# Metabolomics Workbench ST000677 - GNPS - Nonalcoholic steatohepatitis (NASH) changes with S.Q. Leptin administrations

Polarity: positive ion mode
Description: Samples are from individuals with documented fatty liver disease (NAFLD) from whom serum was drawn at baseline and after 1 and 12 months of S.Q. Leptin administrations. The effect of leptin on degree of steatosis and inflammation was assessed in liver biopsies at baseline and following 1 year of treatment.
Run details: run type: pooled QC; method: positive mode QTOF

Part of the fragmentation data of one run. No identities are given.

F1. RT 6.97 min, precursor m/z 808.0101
'146.9826','56'
'184.0721','803'
'185.0752','73'
'603.5142','36'
'603.5393','76'
'625.5167','490'
'749.5120','557'
'749.5529','48'
'786.5930','830'
'786.6516','39'
'787.6094','999'
'788.5807','36'
'788.6140','186'
'805.9962','64'

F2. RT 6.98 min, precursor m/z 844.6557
'184.0727','112'
'786.6005','999'

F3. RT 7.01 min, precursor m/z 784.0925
'184.0729','999'
'185.0757','50'

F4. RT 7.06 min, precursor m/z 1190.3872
'184.0723','52'
'625.5167','32'
'749.5104','72'
'786.5995','744'
'787.6058','87'
'808.5812','999'
'809.5800','41'
'1190.3782','521'

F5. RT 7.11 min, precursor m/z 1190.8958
'184.0729','66'
'625.5126','41'
'749.5086','81'
'750.5128','36'
'774.6283','29'
'786.5989','721'
'787.6044','288'
'787.6490','39'
'808.5823','836'
'809.5889','518'
'810.5812','37'
'812.6299','25'
'1048.7772','27'
'1190.8850','999'

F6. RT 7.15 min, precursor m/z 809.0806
'146.9816','87'
'184.0729','589'
'603.5356','202'
'625.5168','734'
'626.5207','117'
'749.5064','999'
'750.5143','227'
'786.5840','48'
'787.5894','36'
'787.6168','50'
'809.0859','86'

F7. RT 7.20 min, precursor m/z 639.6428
'88.1124','274'
'264.2755','79'
'510.1940','31'
'510.2115','10'
'534.5200','234'
'552.5259','33'
'622.2970','58'
'622.3224','181'
'622.3959','81'
'639.6380','999'

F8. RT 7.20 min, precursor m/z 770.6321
'184.0729','286'
'629.5499','999'

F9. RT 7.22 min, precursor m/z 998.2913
'223.0636','15'
'266.9982','18'
'281.0515','62'
'297.0818','16'
'341.0178','63'
'355.0696','202'
'371.1008','239'
'415.0369','12'
'429.0885','179'
'445.1200','165'
'503.1083','90'
'519.1391','32'
'963.2527','154'
'998.2886','999'

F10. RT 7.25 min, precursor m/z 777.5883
'184.0747','37'
'294.3168','30'
'307.3012','41'
'308.3020','34'
'385.2740','854'
'386.2780','999'
'392.2928','478'
'393.2957','440'
'508.2816','68'
'509.2884','78'
'636.5434','473'
'759.5501','70'

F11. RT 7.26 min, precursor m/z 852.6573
'184.0726','103'
'793.5022','34'
'794.6048','999'

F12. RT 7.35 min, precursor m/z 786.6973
'125.0002','54'
'184.0733','999'
'185.0761','296'
'768.6494','117'
'784.1338','91'

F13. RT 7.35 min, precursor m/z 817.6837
'184.0749','154'
'185.0795','11'
'465.3449','18'
'655.6051','13'
'758.5192','20'
'758.5437','18'
'758.6260','16'
'759.5429','14'
'759.6375','206'
'799.6686','21'
'800.5869','9'
'811.6848','10'
'817.6747','999'

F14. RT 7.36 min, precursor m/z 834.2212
'223.0626','40'
'267.0013','36'
'281.0493','67'
'297.0830','20'
'341.0215','47'
'355.0692','260'
'371.1012','270'
'429.0891','89'
'445.1210','115'
'650.5809','62'
'774.5809','100'
'775.5270','26'
'775.5811','20'
'834.2175','999'

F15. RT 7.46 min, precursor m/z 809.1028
'184.0731','630'
'603.5214','96'
'624.5620','195'
'625.5081','116'
'625.5674','537'
'748.5406','100'
'748.5756','150'
'749.5609','999'
'750.5028','87'
'750.5578','131'
'784.5546','132'
'784.6171','96'
'788.6168','508'
'809.1075','643'

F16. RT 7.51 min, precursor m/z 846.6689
'184.0730','120'
'788.6166','999'

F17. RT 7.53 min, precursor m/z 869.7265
'184.0728','165'
'811.5983','175'
'811.6639','999'
'869.7239','145'

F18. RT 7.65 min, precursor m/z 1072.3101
'266.9984','16'
'281.0506','53'
'297.0815','13'
'341.0179','51'
'355.0698','192'
'371.1010','197'
'429.0892','132'
'445.1200','145'
'503.1076','71'
'519.1383','29'
'577.1258','20'
'1021.2404','14'
'1037.2723','165'
'1072.3070','999'

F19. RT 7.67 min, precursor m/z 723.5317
'495.2651','100'
'551.3300','140'
'607.3904','252'
'663.4545','999'

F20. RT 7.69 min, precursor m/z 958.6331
'607.3818','109'
'663.4509','999'
'680.4767','188'
'814.6418','35'
'898.6093','35'
'900.6664','34'
'941.5949','49'
'958.6465','73'

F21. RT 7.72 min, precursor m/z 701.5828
'59.0619','999'
'184.0721','754'
'333.2062','165'
'369.3610','406'
'379.2607','235'
'428.3276','62'
'442.3224','254'
'456.3345','290'
'524.4456','553'
'524.5026','207'
'581.5373','291'
'641.4864','115'
'641.5060','153'

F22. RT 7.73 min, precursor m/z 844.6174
'184.0726','45'
'661.5570','34'
'785.5383','192'
'786.5999','439'
'788.6000','27'
'844.6240','999'

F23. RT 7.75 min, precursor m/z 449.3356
'59.0630','514'
'162.9523','53'
'410.3047','41'
'419.2935','44'
'419.3170','118'
'449.3384','999'

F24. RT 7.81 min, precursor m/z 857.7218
'184.0725','127'
'799.6633','999'
'857.7108','273'

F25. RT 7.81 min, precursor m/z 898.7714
'86.0976','21'
'184.0734','24'
'198.0893','10'
'813.6638','9'
'813.7025','11'
'827.7055','31'
'838.6242','6'
'840.6479','163'
'898.7725','999'

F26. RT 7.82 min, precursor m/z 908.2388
'223.0628','16'
'266.9975','18'
'281.0513','47'
'297.0817','22'
'341.0186','49'
'355.0690','165'
'371.1013','202'
'429.0877','95'
'445.1203','132'
'503.1051','15'
'519.1357','22'
'908.2396','999'

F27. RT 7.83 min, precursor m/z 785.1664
'184.0739','999'
'185.0775','46'
'264.2690','64'
'760.5661','82'
'782.5759','138'

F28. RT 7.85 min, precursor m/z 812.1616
'184.0728','957'
'627.5845','157'
'628.5767','120'
'628.6019','174'
'750.5760','159'
'751.5695','158'
'752.5844','430'
'776.5939','156'
'777.5950','162'
'787.6701','955'
'788.6743','647'
'809.6494','999'
'810.6534','948'
'812.1656','536'

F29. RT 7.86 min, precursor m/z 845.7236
'184.0724','145'
'787.5889','32'
'787.6680','999'
'845.7151','265'

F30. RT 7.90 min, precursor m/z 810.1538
'184.0720','42'
'626.5844','699'
'627.5871','88'
'630.6193','75'
'750.5773','999'
'751.5813','204'
'792.6690','170'
'810.1503','83'
